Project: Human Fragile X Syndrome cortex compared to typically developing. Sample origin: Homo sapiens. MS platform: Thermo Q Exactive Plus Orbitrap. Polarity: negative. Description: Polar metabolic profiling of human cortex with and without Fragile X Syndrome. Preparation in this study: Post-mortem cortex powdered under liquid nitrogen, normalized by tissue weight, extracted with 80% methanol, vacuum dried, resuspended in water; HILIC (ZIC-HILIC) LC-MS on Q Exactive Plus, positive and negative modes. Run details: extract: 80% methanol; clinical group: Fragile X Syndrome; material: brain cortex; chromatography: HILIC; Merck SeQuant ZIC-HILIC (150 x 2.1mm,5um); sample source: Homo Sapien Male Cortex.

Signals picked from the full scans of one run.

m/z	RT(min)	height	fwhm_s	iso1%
91.029	3.72	2.4e5	17	-
131.035	3.72	2.1e5	28	-
134.035	3.72	1.8e5	19	-
121.051	3.72	1.7e5	33	-
107.043	3.72	1.3e5	17	-
159.067	3.72	1.3e5	58	-
150.066	3.72	1.3e5	9	-
107.024	3.72	1.2e5	16	-
168.066	3.72	1.1e5	26	-
173.046	3.72	7.9e4	7	-
160.051	3.72	7.5e4	6	-
93.008	3.72	7.3e4	28	-
213.089	3.72	7.1e4	36	-
146.035	3.72	6.3e4	28	-
174.077	3.72	4.0e4	9	-
203.093	3.72	3.5e4	7	-
150.055	3.74	5.7e4	22	-
142.065	3.74	4.2e4	26	-
213.143	3.74	3.3e4	10	-
90.008	3.76	2.6e5	32	-
239.105	3.76	3.2e4	3	-
166.050	3.79	4.0e4	7	-
177.022	3.81	3.2e5	29	-
80.964	3.81	1.0e5	16	-
191.082	3.84	2.4e5	38	-
158.045	3.84	4.7e4	39	-
611.043	3.84	4.8e4	26	-
120.056	3.86	2.4e5	46	-
130.040	3.86	2.3e5	28	-
118.040	3.86	2.0e5	28	-
171.067	3.86	1.9e5	38	-
157.051	3.86	1.9e5	28	-
144.056	3.86	9.8e4	28	-
187.062	3.86	6.0e4	19	-
133.040	3.86	6.0e4	16	-
173.046	3.86	5.8e4	19	-
193.036	3.86	5.6e4	33	-
183.067	3.86	5.5e4	36	-
119.060	3.86	5.5e4	17	-
216.089	3.86	5.4e4	7	-
184.062	3.86	5.2e4	38	-
156.056	3.86	4.9e4	14	-
212.094	3.86	4.8e4	36	-
119.024	3.86	4.7e4	29	-
228.089	3.86	4.6e4	6	-
196.062	3.86	4.2e4	7	-
158.071	3.86	4.1e4	19	-
611.294	3.87	3.9e4	27	-
132.011	3.88	2.4e5	6	-
194.029	3.88	4.4e4	26	-
111.014	3.91	4.0e4	9	-
112.039	3.91	3.5e4	22	-
604.035	3.91	3.1e4	25	-
103.998	3.91	3.1e4	48	-
411.145	3.91	3.5e4	17	-
187.108	3.93	2.6e5	46	-
129.091	3.93	1.6e5	50	-
150.066	3.93	1.4e5	14	-
151.012	3.93	6.9e4	16	-
919.487	3.93	3.1e4	19	-
162.078	3.93	3.1e4	12	-
186.022	3.96	8.7e4	25	-
133.001	3.96	5.6e4	16	-
172.994	3.96	4.2e4	13	-
610.792	3.96	3.9e4	37	44
107.024	3.98	1.2e5	17	-
135.055	3.98	4.3e4	20	-
139.050	3.98	3.6e4	14	-
110.024	3.98	3.4e4	39	-
96.044	4.01	1.3e5	33	-
161.045	4.01	5.1e4	56	-
155.070	4.01	4.1e4	16	-
136.990	4.01	3.3e4	23	-
212.002	4.03	8.0e4	12	-
177.077	4.03	6.9e4	19	-
99.019	4.03	5.8e4	13	-
165.077	4.03	5.3e4	7	-
112.016	4.03	5.1e4	17	-
200.094	4.03	3.8e4	7	-
91.029	4.05	2.7e5	22	-
148.051	4.05	2.1e5	17	-
82.028	4.05	2.0e5	23	-
90.008	4.05	1.9e5	6	-
92.024	4.05	1.8e5	14	-
252.088	4.05	1.7e5	33	15
163.062	4.05	1.6e5	19	-
136.051	4.05	1.6e5	16	-
123.055	4.05	1.6e5	46	-
133.051	4.05	1.5e5	19	-
186.078	4.05	1.3e5	19	-
82.040	4.05	1.3e5	51	-
124.050	4.05	1.3e5	17	-
81.044	4.05	1.2e5	23	-
147.067	4.05	1.1e5	19	-
162.066	4.05	1.1e5	27	-
110.035	4.05	9.9e4	13	-
108.019	4.05	9.3e4	26	-
198.078	4.05	9.2e4	28	-
146.071	4.05	8.8e4	45	-
114.018	4.05	8.4e4	25	-
172.062	4.05	8.0e4	17	-
138.066	4.05	7.9e4	13	-
189.078	4.05	7.3e4	35	-
96.055	4.05	6.8e4	13	-
202.073	4.05	6.1e4	17	-
167.057	4.05	5.8e4	184	-
134.071	4.05	5.7e4	16	-
108.055	4.05	5.4e4	25	-
133.059	4.05	5.0e4	13	-
318.167	4.05	4.4e4	39	-
96.008	4.05	4.3e4	69	-
97.039	4.05	4.1e4	22	-
161.082	4.05	3.9e4	19	-
135.067	4.05	3.8e4	14	-
214.073	4.05	3.6e4	4	-
164.082	4.05	3.4e4	20	-
255.099	4.08	1.1e5	27	-
115.039	4.08	6.8e4	69	-
288.157	4.08	4.2e4	59	-
267.147	4.10	1.0e5	35	-
278.115	4.10	3.8e4	47	-
162.022	4.13	4.0e4	23	-
135.030	4.15	1.8e5	22	-
165.066	4.15	5.7e4	30	-
218.122	4.15	4.4e4	39	-
133.010	4.15	3.1e4	9	-
90.008	4.17	1.9e5	6	-
709.354	4.17	3.9e4	9	-
218.088	4.17	3.6e4	6	-
127.050	4.17	3.2e4	23	-
114.055	4.20	3.0e5	92	-
151.050	4.20	1.0e5	33	-
174.022	4.20	8.0e4	25	-
86.023	4.20	7.1e4	37	-
225.088	4.20	6.9e4	35	-
100.039	4.20	4.8e4	10	-
116.034	4.20	3.7e4	16	-
131.070	4.22	5.3e4	46	-
401.057	4.22	3.6e4	36	-
281.099	4.25	1.5e5	43	-
91.029	4.25	1.3e5	4	-
166.065	4.25	3.3e4	114	-
134.007	4.27	2.3e5	14	-
207.077	4.27	7.5e4	25	-
93.016	4.27	4.0e4	105	-
318.029	4.27	3.8e4	43	-
121.028	4.29	2.7e5	23	-
258.146	4.29	1.1e5	39	-
211.016	4.29	4.5e4	23	-
218.088	4.29	4.3e4	7	-
193.986	4.29	3.6e4	19	-
430.127	4.30	4.5e4	24	19
322.077	4.32	3.3e5	44	10
160.061	4.32	2.3e5	30	-
91.029	4.32	2.0e5	6	-
90.008	4.32	1.9e5	9	-
122.035	4.32	1.1e5	9	-
147.067	4.32	1.1e5	12	-
218.092	4.32	1.1e5	22	-
344.036	4.32	6.0e4	18	-
96.055	4.32	4.6e4	16	-
399.058	4.32	4.4e4	38	-
116.024	4.32	4.4e4	10	-
213.089	4.32	4.4e4	12	-
108.055	4.32	4.3e4	9	-
161.082	4.32	4.1e4	10	-
94.029	4.32	4.1e4	61	-
237.088	4.32	4.0e4	29	-
89.013	4.32	3.2e4	7	-
152.046	4.32	3.1e4	14	-
87.007	4.34	1.9e5	17	-
131.035	4.34	1.6e5	10	-
111.055	4.34	1.1e5	39	-
287.014	4.34	1.1e5	22	11
321.081	4.34	8.4e4	42	-
373.105	4.34	8.1e4	22	22
226.089	4.34	7.3e4	29	-
238.108	4.34	6.8e4	64	-
172.062	4.34	5.9e4	10	-
221.093	4.34	5.8e4	16	-
549.174	4.34	5.6e4	33	-
160.051	4.34	4.8e4	10	-
392.069	4.34	4.3e4	33	-
112.039	4.34	4.3e4	35	-
119.024	4.34	4.2e4	7	-
146.035	4.34	3.9e4	12	-
133.040	4.34	3.8e4	10	-
201.077	4.34	3.7e4	10	-
409.148	4.34	3.7e4	18	-
135.055	4.34	3.6e4	12	-
134.071	4.34	3.5e4	9	-
210.078	4.34	3.5e4	10	-
200.093	4.34	3.2e4	7	-
400.055	4.35	1.3e5	44	-
143.045	4.37	1.0e5	22	-
133.011	4.37	6.4e4	16	-
220.146	4.37	4.2e4	118	-
212.094	4.37	3.5e4	10	-
227.049	4.37	3.3e4	24	-
113.060	4.37	3.2e4	14	-
91.029	4.39	1.7e5	10	-
137.035	4.39	1.4e5	19	-
153.994	4.39	7.2e4	22	-
218.113	4.41	1.1e5	14	-
459.197	4.41	6.8e4	32	22
132.016	4.41	4.0e4	16	-
210.088	4.44	3.1e5	52	-
115.075	4.44	2.0e5	7	-
165.018	4.44	4.2e4	179	-
213.124	4.44	3.4e4	14	-
218.094	4.46	1.0e5	7	-
244.100	4.46	8.4e4	35	-
488.189	4.46	4.2e4	20	-
113.054	4.49	1.6e5	13	-
416.168	4.49	1.2e5	66	24
219.101	4.49	8.0e4	37	-
211.091	4.49	3.5e4	46	-
445.200	4.51	2.1e5	33	23
148.050	4.51	9.6e4	6	-
160.006	4.51	3.7e4	23	-
177.077	4.51	3.6e4	6	-
195.033	4.53	5.4e4	20	-
126.055	4.53	3.6e4	46	-
269.072	4.53	3.4e4	27	-
256.059	4.53	3.2e4	24	-
444.204	4.56	5.9e4	27	-
336.124	4.56	3.2e4	53	-
146.081	4.58	3.3e5	40	7
240.085	4.58	1.8e5	42	-
73.028	4.58	1.2e5	45	-
189.059	4.58	4.6e4	27	-
262.067	4.58	4.3e4	30	-
213.143	4.58	3.8e4	53	-
376.082	4.59	9.1e4	16	13
110.975	4.61	2.6e5	20	-
91.029	4.61	9.2e4	7	-
933.504	4.61	3.8e4	9	-
131.035	4.63	1.2e5	6	-
148.051	4.63	1.2e5	23	-
142.050	4.63	1.0e5	30	-
162.066	4.63	7.1e4	20	-
113.047	4.63	6.8e4	22	-
198.078	4.63	5.3e4	9	-
177.077	4.63	5.0e4	9	-
456.236	4.63	4.0e4	43	-
219.044	4.63	3.5e4	29	-
173.117	4.63	3.5e4	19	-
470.159	4.63	9.6e4	16	-
121.028	4.65	2.7e5	10	-
89.042	4.65	4.0e4	17	-
154.946	4.68	6.2e4	14	-
90.970	4.68	3.4e4	37	-
96.968	4.68	3.3e4	10	-
112.047	4.68	3.3e4	12	-
232.925	4.68	3.2e4	4	-
484.156	4.70	4.4e4	12	23
186.114	4.70	3.6e4	176	-
74.992	4.70	3.1e4	34	-
203.001	4.73	7.0e4	17	-
112.039	4.73	6.5e4	20	-
305.037	4.73	5.9e4	17	-
103.998	4.73	4.8e4	16	-
139.006	4.73	4.8e4	46	-
151.050	4.73	3.7e4	26	-
123.901	4.73	3.4e4	17	-
149.060	4.73	3.1e4	23	-
433.104	4.75	1.6e5	23	18
144.066	4.75	1.6e5	42	-
131.035	4.75	7.3e4	7	-
434.088	4.75	6.7e4	17	-
144.029	4.75	4.6e4	37	-
100.984	4.75	3.2e4	33	-
148.006	4.77	3.1e5	23	-
120.011	4.77	3.9e4	14	-
447.072	4.77	3.2e4	13	-
461.189	4.77	3.2e4	22	-
265.044	4.80	2.2e5	19	12
190.017	4.80	1.4e5	24	-
509.114	4.80	6.9e4	13	-
112.016	4.80	4.4e4	23	-
431.179	4.80	4.1e4	20	-
111.023	4.80	3.8e4	6	-
281.019	4.80	3.3e4	16	-
169.061	4.82	2.0e5	24	-
392.077	4.82	1.4e5	16	14
280.042	4.82	8.3e4	20	-
413.132	4.82	8.1e4	17	19
569.254	4.82	7.8e4	23	-
198.113	4.82	5.6e4	32	-
122.024	4.82	3.3e4	10	-
434.142	4.83	1.1e5	18	16
430.123	4.83	4.6e4	10	21
413.168	4.83	4.5e4	22	-
481.194	4.85	1.2e5	22	24
216.087	4.85	1.2e5	29	-
110.024	4.85	1.1e5	22	-
200.056	4.85	7.9e4	23	-
180.033	4.85	6.8e4	37	-
164.064	4.85	4.5e4	12	-
410.088	4.85	4.3e4	14	-
282.039	4.85	4.0e4	13	-
143.107	4.87	2.2e5	12	-
131.035	4.87	1.4e5	7	-
116.927	4.87	9.6e4	26	-
147.066	4.87	7.9e4	9	-
454.150	4.87	5.6e4	19	-
163.039	4.87	4.3e4	20	-
197.005	4.87	3.8e4	13	-
228.089	4.87	3.2e4	7	-
140.034	4.87	3.1e4	12	-
496.122	4.87	1.9e5	18	23
281.036	4.89	2.3e5	19	-
196.028	4.89	1.4e5	23	-
156.066	4.89	9.7e4	37	-
101.023	4.89	7.3e4	191	-
189.003	4.89	6.1e4	20	-
423.065	4.89	4.4e4	12	14
460.158	4.89	4.2e4	19	-
152.034	4.89	3.6e4	20	-
541.223	4.89	3.4e4	22	-
509.218	4.89	3.2e4	23	-
425.121	4.90	2.1e5	16	23
399.085	4.90	3.2e4	14	-
494.122	4.92	2.3e5	19	-
327.024	4.92	1.9e5	14	14
253.131	4.92	1.7e5	37	16
425.014	4.92	1.3e5	23	-
404.131	4.92	1.3e5	17	20
191.019	4.92	1.0e5	33	-
555.239	4.92	7.3e4	24	-
180.013	4.92	7.2e4	19	-
322.092	4.92	7.1e4	10	16
417.162	4.92	4.7e4	18	21
137.060	4.92	4.4e4	46	-
235.076	4.92	4.4e4	34	-
422.088	4.92	4.1e4	14	-
591.106	4.92	4.0e4	15	27
198.954	4.92	3.7e4	7	-
424.017	4.92	3.5e4	25	-
401.083	4.92	2.4e5	11	15
417.057	4.92	3.2e4	12	-
136.027	4.94	2.3e5	7	-
84.950	4.94	1.6e5	17	-
245.078	4.94	7.8e4	17	-
304.152	4.94	5.0e4	36	-
245.067	4.94	3.7e4	17	-
145.051	4.97	2.1e5	6	-
447.174	4.97	1.2e5	17	19
133.051	4.97	7.9e4	14	-
122.035	4.97	6.4e4	6	-
95.024	4.97	4.3e4	7	-
288.090	4.97	3.7e4	11	-
135.018	4.97	3.6e4	9	-
315.034	4.97	1.0e5	19	13
583.270	4.97	4.1e4	23	-
333.094	4.97	3.4e4	15	-
91.039	4.99	3.1e5	7	-
274.141	4.99	4.9e4	48	-
162.957	4.99	3.9e4	79	-
127.075	4.99	3.8e4	60	-
166.065	4.99	3.6e4	50	-
84.008	4.99	3.5e4	19	-
279.068	4.99	3.2e4	11	-
143.107	5.01	2.3e5	7	-
200.061	5.01	7.7e4	14	-
559.104	5.01	6.0e4	13	39
96.968	5.01	3.8e4	7	-
340.084	5.02	2.8e5	14	-
229.052	5.04	8.1e4	13	-
204.107	5.04	4.7e4	16	-
189.131	5.04	4.7e4	189	-
281.115	5.04	7.7e4	34	-
135.024	5.06	3.1e5	9	-
201.057	5.06	2.1e5	19	-
437.068	5.06	2.0e5	13	23
117.054	5.06	3.4e4	6	-
116.034	5.08	9.4e4	41	-
204.088	5.08	5.1e4	13	-
161.064	5.08	4.8e4	21	-
83.024	5.11	3.5e5	9	-
244.130	5.11	1.3e5	34	-
135.046	5.11	1.2e5	9	-
343.095	5.11	1.2e5	11	19
173.092	5.11	1.2e5	84	-
134.979	5.11	1.2e5	9	-
93.008	5.11	8.4e4	6	-
86.023	5.11	6.0e4	4	-
436.071	5.11	5.9e4	13	-
94.029	5.11	5.4e4	6	-
143.107	5.13	2.3e5	37	-
148.051	5.13	1.6e5	7	-
163.061	5.13	1.3e5	7	-
187.032	5.13	9.5e4	6	-
77.968	5.13	4.7e4	6	-
445.056	5.13	4.6e4	22	-
262.087	5.13	3.5e4	20	-
526.122	5.13	3.5e4	23	-
89.050	5.16	3.1e5	13	-
121.028	5.16	2.9e5	61	-
135.022	5.16	2.1e5	7	-
